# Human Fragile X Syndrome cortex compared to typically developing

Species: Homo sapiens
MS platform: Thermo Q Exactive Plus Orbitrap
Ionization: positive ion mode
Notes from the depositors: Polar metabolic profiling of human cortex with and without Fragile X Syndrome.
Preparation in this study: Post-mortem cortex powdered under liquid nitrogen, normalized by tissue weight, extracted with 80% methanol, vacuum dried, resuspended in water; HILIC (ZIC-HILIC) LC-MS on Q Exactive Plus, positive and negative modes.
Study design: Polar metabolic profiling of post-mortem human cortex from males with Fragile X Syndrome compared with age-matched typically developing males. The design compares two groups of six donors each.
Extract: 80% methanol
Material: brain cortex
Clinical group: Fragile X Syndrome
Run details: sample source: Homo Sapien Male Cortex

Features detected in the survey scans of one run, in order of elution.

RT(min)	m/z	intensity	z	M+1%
8.40	666.131	5.1e5	-	-
8.40	151.048	4.3e5	-	-
8.40	112.040	3.4e5	-	-
8.42	146.165	5.4e5	-	-
8.42	367.149	3.7e5	-	-
8.42	85.042	2.5e5	-	-
8.42	120.066	1.9e5	-	-
8.42	185.032	1.9e5	-	-
8.45	186.106	5.7e5	-	-
8.45	190.119	3.4e5	-	-
8.45	173.092	2.7e5	-	-
8.45	84.081	1.8e5	-	-
8.47	220.081	4.9e5	-	-
8.47	129.139	3.6e5	-	-
8.47	251.069	2.7e5	-	-
8.49	130.057	6.2e5	-	-
8.49	147.084	6.1e5	-	-
8.49	130.060	4.0e5	-	-
8.49	147.062	2.9e5	-	-
8.49	130.038	2.6e5	-	-
8.49	108.012	2.6e5	-	-
8.49	244.165	2.3e5	-	-
8.49	95.013	2.3e5	-	-
8.49	200.184	1.5e5	-	-
8.49	272.171	1.5e5	-	-
8.52	767.005	3.0e5	-	-
8.52	262.147	1.5e5	-	-
8.54	184.181	1.7e5	-	-
8.54	265.122	1.5e5	-	-
8.56	235.128	2.7e5	-	-
8.56	70.066	1.6e5	-	-
8.59	288.119	2.9e5	-	-
8.59	278.124	2.6e5	-	-
8.59	170.092	2.4e5	-	-
8.61	233.059	4.6e5	-	-
8.64	129.102	1.7e5	-	-
8.64	97.076	1.4e5	-	-
8.64	172.116	1.3e5	-	-
8.64	131.118	9.7e4	-	-
8.66	227.114	6.2e5	-	-
